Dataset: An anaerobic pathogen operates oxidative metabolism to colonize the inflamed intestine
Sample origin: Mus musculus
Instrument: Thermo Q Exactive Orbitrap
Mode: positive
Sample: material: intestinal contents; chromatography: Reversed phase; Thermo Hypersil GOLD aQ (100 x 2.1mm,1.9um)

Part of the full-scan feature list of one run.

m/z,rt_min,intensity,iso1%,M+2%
417.187,1.13,1.1e6,-,-
465.146,1.13,8.8e5,-,-
128.071,1.13,8.3e6,-,-
370.136,1.13,4.6e6,16,-
305.134,1.13,3.7e6,16,-
154.098,1.13,1.4e6,-,-
136.062,1.13,1.1e6,-,-
230.077,1.13,1.0e6,-,-
158.092,1.13,9.7e5,-,-
259.104,1.13,8.3e5,-,-
187.108,1.14,5.7e6,9,-
407.141,1.14,4.2e6,21,-
260.088,1.14,1.0e6,-,-
184.061,1.14,9.9e5,-,-
330.093,1.14,8.6e5,-,-
130.602,1.14,5.5e6,-,-
307.150,1.14,3.6e6,15,-
336.140,1.14,2.9e6,-,-
252.171,1.14,1.7e6,-,-
228.098,1.14,1.4e6,-,-
360.104,1.14,1.2e6,-,-
323.181,1.14,1.1e6,-,-
123.055,1.15,6.9e6,6,-
245.077,1.15,4.3e6,12,-
142.069,1.15,3.4e6,-,-
435.136,1.15,1.7e6,-,-
206.102,1.15,1.6e6,-,-
432.172,1.15,1.5e6,-,-
246.181,1.15,1.5e6,-,-
506.173,1.15,1.3e6,22,-
493.141,1.15,1.1e6,-,-
345.104,1.15,1.1e6,-,-
564.214,1.15,1.0e6,-,-
282.119,1.15,9.8e5,-,-
327.112,1.15,9.3e5,-,-
131.104,1.15,8.7e5,-,-
217.130,1.15,8.0e6,9,-
520.188,1.15,1.9e6,17,-
374.203,1.15,9.1e5,-,-
173.129,1.15,8.1e5,-,-
368.155,1.15,1.8e6,-,-
86.097,1.15,1.3e6,-,-
358.135,1.15,9.7e5,-,-
378.151,1.15,9.7e5,-,-
306.129,1.16,6.9e6,12,-
277.139,1.16,3.5e6,10,-
364.135,1.16,3.3e6,16,-
260.160,1.16,2.9e6,11,-
331.161,1.16,2.9e6,-,-
255.134,1.16,2.8e6,13,-
288.203,1.16,2.6e6,12,-
144.605,1.16,2.3e6,-,-
246.145,1.16,2.2e6,-,-
190.107,1.16,1.4e6,-,-
462.183,1.16,1.2e6,-,-
258.108,1.16,1.1e6,-,-
535.199,1.16,8.7e5,-,-
166.121,1.16,7.9e5,-,-
384.150,1.16,7.8e5,-,-
146.092,1.16,3.2e6,-,-
363.151,1.16,2.5e6,17,-
233.113,1.16,2.2e6,-,-
102.091,1.16,1.8e6,-,-
393.161,1.16,1.5e6,-,-
405.161,1.16,1.5e6,18,-
282.064,1.16,1.4e6,-,-
180.100,1.16,1.2e6,-,-
203.139,1.16,1.2e6,-,-
105.068,1.16,9.6e5,-,-
275.135,1.16,9.1e5,-,-
389.130,1.16,7.8e5,-,-
276.119,1.17,5.1e6,13,-
421.156,1.17,3.3e6,20,-
186.087,1.17,3.3e6,10,-
446.152,1.17,3.2e6,22,-
230.114,1.17,2.7e6,-,-
478.178,1.17,2.5e6,17,-
146.118,1.17,2.4e6,-,-
308.170,1.17,2.4e6,-,-
449.151,1.17,2.3e6,23,-
203.103,1.17,2.3e6,-,-
345.177,1.17,1.5e6,-,-
359.192,1.17,1.2e6,-,-
359.120,1.17,1.1e6,-,-
261.144,1.17,9.2e5,-,-
301.114,1.17,7.8e5,-,-
219.134,1.17,5.5e6,10,-
301.151,1.17,4.8e6,12,-
173.092,1.17,4.7e6,8,-
507.157,1.17,4.7e6,25,-
130.098,1.17,4.6e6,-,-
145.134,1.17,4.0e6,7,-
274.103,1.17,2.8e6,13,-
275.124,1.17,2.6e6,19,26
303.155,1.17,2.1e6,-,-
347.156,1.17,1.6e6,-,-
169.036,1.17,1.5e6,-,-
264.108,1.17,1.5e6,-,-
244.129,1.17,1.4e6,-,-
302.135,1.17,9.3e5,-,-
370.197,1.17,8.7e5,-,-
130.086,1.18,7.4e6,6,-
162.076,1.18,5.3e6,7,-
156.066,1.18,3.0e6,-,-
290.135,1.18,1.5e6,-,-
190.119,1.18,1.5e6,-,-
331.125,1.18,1.0e6,-,-
125.130,1.18,1.5e6,-,-
322.161,1.18,1.2e6,-,-
245.150,1.18,2.3e6,11,-
280.139,1.18,2.0e6,-,-
204.123,1.19,3.2e6,11,-
375.151,1.19,8.7e5,-,-
247.129,1.19,4.4e6,9,-
231.134,1.19,1.6e6,10,-
231.098,1.20,2.2e6,9,-
356.155,1.20,9.1e5,-,-
256.093,1.21,1.5e6,11,-
188.092,1.21,1.2e6,-,-
291.082,1.22,9.5e5,-,-
124.039,1.23,7.7e6,-,-
137.046,1.23,6.3e6,5,-
104.107,1.25,4.6e6,-,-
98.512,1.25,9.6e5,-,-
229.155,1.25,3.2e6,13,-
259.129,1.25,1.9e6,13,-
208.064,1.27,3.2e6,8,15
139.050,1.27,5.2e6,-,-
160.061,1.29,2.8e6,7,-
334.113,1.29,2.1e6,13,-
291.082,1.29,1.5e6,13,-
316.103,1.29,1.2e6,12,-
113.964,1.29,8.3e5,-,-
303.119,1.31,3.4e6,15,-
168.066,1.31,1.5e6,10,-
133.032,1.32,1.6e6,-,-
72.081,1.33,4.6e6,-,-
130.086,1.34,3.0e6,-,-
393.286,1.34,9.8e5,22,-
141.959,1.34,7.8e5,-,-
72.081,1.35,5.8e6,-,-
222.656,1.35,1.2e6,24,-
228.146,1.36,8.1e5,12,-
367.234,1.36,1.0e6,23,-
392.130,1.37,6.0e6,16,2
303.155,1.37,2.6e6,14,-
173.092,1.37,1.6e6,-,-
417.187,1.38,3.6e6,20,-
282.120,1.38,3.5e6,12,-
327.112,1.38,1.8e6,24,-
364.135,1.38,1.3e6,-,-
274.103,1.38,1.5e6,11,-
139.050,1.38,1.1e6,-,-
158.118,1.38,1.1e6,-,-
105.068,1.39,4.2e6,-,-
421.156,1.39,1.7e6,18,-
349.135,1.39,1.6e6,16,-
128.071,1.39,1.4e6,-,-
275.124,1.39,1.3e6,-,-
365.139,1.39,1.0e6,16,-
192.118,1.39,8.8e6,17,-
334.124,1.39,6.8e6,13,-
507.157,1.39,2.3e6,22,-
190.119,1.39,1.8e6,-,-
264.134,1.39,1.1e6,-,-
363.151,1.39,8.0e5,-,-
156.066,1.40,6.7e6,9,-
288.203,1.40,5.5e6,15,-
272.658,1.40,1.3e6,-,-
478.178,1.40,1.2e6,-,-
166.073,1.40,6.2e6,-,-
144.605,1.40,5.1e6,-,-
175.119,1.40,3.7e6,-,-
173.129,1.40,2.3e6,-,-
243.145,1.40,1.7e6,-,-
280.139,1.40,1.3e6,-,-
449.151,1.40,1.1e6,-,-
216.632,1.40,8.1e5,-,-
166.121,1.40,6.2e6,14,-
194.632,1.40,5.0e6,16,-
195.124,1.40,4.4e6,14,-
331.161,1.40,3.7e6,14,-
102.091,1.40,3.7e6,-,-
231.134,1.40,3.5e6,11,16
359.192,1.40,3.0e6,15,-
216.626,1.40,2.9e6,19,-
244.129,1.40,2.9e6,-,-
370.197,1.40,2.3e6,16,-
347.156,1.40,2.2e6,19,-
187.624,1.40,2.2e6,23,-
290.135,1.40,2.1e6,-,-
202.623,1.40,1.9e6,-,-
266.658,1.40,1.8e6,-,-
86.097,1.40,1.6e6,-,-
294.689,1.40,1.6e6,-,-
286.140,1.40,1.6e6,-,-
320.145,1.40,1.4e6,-,-
243.121,1.40,1.4e6,-,-
254.077,1.40,1.3e6,-,-
126.066,1.40,1.2e6,-,-
196.795,1.40,1.2e6,-,-
245.629,1.40,1.1e6,-,-
302.098,1.40,1.1e6,-,-
326.182,1.40,9.4e5,-,-
234.473,1.40,9.3e5,-,-
146.093,1.40,9.2e5,-,-
252.145,1.40,9.1e5,-,-
218.150,1.40,8.9e5,-,-
151.057,1.40,8.8e5,-,-
422.249,1.40,8.4e5,-,-
262.140,1.40,8.2e5,-,-
269.113,1.40,8.1e5,-,-
209.637,1.40,7.8e5,-,-
188.617,1.40,7.7e5,-,-
247.129,1.41,8.5e6,11,-
189.123,1.41,7.2e6,10,-
446.152,1.41,7.1e6,18,-
245.150,1.41,7.1e6,-,-
204.134,1.41,6.7e6,8,-
231.098,1.41,5.9e6,10,-
182.081,1.41,4.8e6,-,-
159.113,1.41,4.8e6,12,-
104.053,1.41,4.7e6,-,-
153.041,1.41,4.2e6,-,-
247.125,1.41,4.1e6,25,-
174.118,1.41,4.0e6,17,-
180.100,1.41,3.9e6,13,-
345.177,1.41,3.9e6,10,-
259.129,1.41,3.8e6,12,15
288.659,1.41,3.8e6,24,-
181.126,1.41,3.8e6,21,-
175.108,1.41,3.7e6,-,-
315.166,1.41,3.6e6,14,18
160.061,1.41,3.6e6,-,-
140.034,1.41,3.3e6,-,-
187.108,1.41,3.1e6,-,-
256.129,1.41,3.0e6,-,-
285.156,1.41,3.0e6,-,-
143.118,1.41,2.8e6,-,-
244.093,1.41,2.8e6,-,-
347.229,1.41,2.7e6,-,-
208.064,1.41,2.6e6,-,-
317.218,1.41,2.6e6,18,-
123.055,1.41,2.6e6,-,-
331.125,1.41,2.5e6,-,-
388.255,1.41,2.4e6,-,-
215.139,1.41,2.2e6,-,-
375.151,1.41,2.2e6,19,-
432.172,1.41,2.2e6,-,-
362.086,1.41,2.0e6,-,-
374.240,1.41,2.0e6,-,-
389.239,1.41,2.0e6,-,-
302.135,1.41,2.0e6,-,-
230.114,1.41,2.0e6,-,-
245.113,1.41,1.9e6,-,-
343.161,1.41,1.8e6,-,-
188.092,1.41,1.8e6,-,-
260.197,1.41,1.7e6,-,-
391.146,1.41,1.6e6,25,-
200.103,1.41,1.5e6,-,-
186.118,1.41,1.4e6,-,-
327.130,1.41,1.4e6,-,-
308.177,1.41,1.4e6,-,-
430.157,1.41,1.4e6,-,-
147.113,1.41,1.3e6,-,-
202.119,1.41,1.3e6,-,-
242.114,1.41,1.3e6,-,-
273.119,1.41,1.3e6,-,-
364.198,1.41,1.2e6,-,-
244.621,1.41,1.2e6,-,-
171.113,1.41,1.2e6,-,-
240.098,1.41,1.2e6,-,-
163.123,1.41,1.1e6,-,-
258.145,1.41,1.1e6,-,-
190.108,1.41,1.1e6,-,-
306.130,1.41,1.1e6,-,-
201.627,1.41,1.1e6,-,-
405.162,1.41,1.1e6,-,-
404.214,1.41,1.1e6,-,-
414.162,1.41,1.1e6,-,-
320.109,1.41,1.0e6,-,-
373.172,1.41,1.0e6,-,-
126.091,1.41,1.0e6,-,-
305.134,1.41,1.0e6,-,-
231.139,1.41,1.0e6,-,-
274.140,1.41,1.0e6,-,-
319.161,1.41,9.8e5,-,-
356.193,1.41,9.7e5,-,-
225.632,1.41,9.7e5,-,-
377.167,1.41,9.7e5,-,-
227.103,1.41,9.7e5,-,-
357.140,1.41,9.6e5,-,-
360.104,1.41,9.6e5,-,-
209.126,1.41,9.6e5,-,-
187.132,1.41,9.6e5,-,-
222.645,1.41,9.5e5,-,-
404.160,1.41,9.4e5,-,-
154.098,1.41,9.4e5,-,-
144.102,1.41,9.3e5,-,-
288.155,1.41,9.2e5,-,-
180.124,1.41,9.2e5,-,-
576.310,1.41,9.1e5,-,-
155.082,1.41,9.0e5,-,-
332.145,1.41,9.0e5,-,-
435.172,1.41,9.0e5,-,-
276.181,1.41,9.0e5,-,-
254.114,1.41,8.8e5,-,-
414.714,1.41,8.7e5,-,-
148.043,1.41,8.7e5,-,-
157.134,1.41,8.6e5,-,-
316.684,1.41,8.3e5,-,-
370.172,1.41,8.1e5,-,-
286.097,1.41,8.0e5,-,-
310.140,1.41,7.8e5,-,-
113.034,1.41,7.5e6,-,-
289.139,1.41,6.5e6,11,-
312.111,1.41,5.8e6,21,-
245.077,1.41,5.5e6,9,-
331.234,1.41,2.9e6,18,-
126.055,1.41,2.1e6,-,-
409.182,1.41,1.7e6,-,-
291.082,1.41,1.7e6,-,-
348.140,1.41,1.3e6,-,-
287.135,1.41,1.3e6,-,-
450.256,1.41,1.2e6,-,-
462.183,1.41,1.1e6,-,-
102.055,1.41,1.1e6,-,-
112.039,1.41,1.0e6,-,-
322.080,1.41,9.5e5,-,-
617.241,1.41,9.3e5,-,-
194.103,1.41,8.6e5,-,-
260.124,1.41,8.4e5,-,-
319.140,1.41,8.3e5,-,-
238.147,1.41,8.2e5,-,-
360.140,1.41,8.0e5,-,-
384.151,1.42,8.9e6,15,-
345.140,1.42,4.1e6,18,-
235.119,1.42,4.1e6,14,-
217.118,1.42,2.5e6,-,-
359.156,1.42,2.3e6,-,-
318.130,1.42,2.1e6,-,-
361.244,1.42,1.9e6,-,-
365.192,1.42,1.3e6,-,-
252.171,1.42,1.2e6,-,-
521.173,1.42,1.1e6,-,-
402.162,1.42,1.1e6,-,-
636.200,1.42,1.0e6,-,-
192.598,1.42,9.9e5,-,-
248.149,1.42,8.8e5,-,-
416.177,1.42,7.8e5,-,-
170.081,1.42,2.6e6,-,-
258.109,1.42,2.5e6,-,-
112.050,1.42,1.5e6,-,-
283.129,1.42,1.2e6,-,-
300.119,1.42,1.1e6,-,-
316.103,1.42,1.0e6,-,-
458.188,1.43,2.5e6,16,-
515.210,1.43,2.2e6,-,-
173.116,1.43,1.4e6,-,-
208.635,1.43,9.0e5,-,-
323.183,1.43,4.4e6,17,-
158.093,1.43,1.7e6,-,-
238.155,1.43,1.3e6,-,-
130.050,1.43,5.8e6,-,-
184.061,1.43,3.2e6,10,-
528.241,1.43,1.1e6,-,-
241.155,1.44,5.1e6,13,-
268.093,1.44,3.7e6,10,-
346.091,1.44,3.7e6,14,-
541.273,1.44,2.5e6,20,-
186.124,1.44,9.2e5,-,-
245.137,1.44,8.3e5,27,-
130.050,1.45,8.3e6,5,-
188.121,1.45,9.7e5,-,-
188.116,1.45,4.4e6,19,-
131.064,1.45,2.4e6,-,-
365.182,1.45,1.5e6,18,-
560.231,1.45,1.3e6,24,-
277.103,1.45,1.0e6,13,-
136.062,1.45,9.6e5,-,-
375.224,1.46,2.0e6,18,13
428.141,1.46,1.4e6,20,-
256.093,1.46,1.3e6,-,-
386.131,1.46,1.0e6,17,-
219.134,1.46,4.4e6,11,-
159.113,1.46,3.2e6,-,-
317.218,1.46,3.2e6,16,-
148.097,1.46,2.3e6,6,-
291.155,1.46,1.8e6,15,-
346.124,1.46,1.7e6,-,-
324.130,1.46,1.2e6,12,-
334.113,1.47,1.9e6,-,-
341.146,1.47,1.7e6,18,-
259.140,1.47,9.4e5,-,-
180.124,1.47,3.0e6,16,-
110.060,1.47,3.0e6,8,-
180.136,1.47,1.9e6,26,-
250.111,1.47,8.1e5,25,-
359.240,1.47,2.4e6,14,-
362.086,1.47,1.2e6,-,-
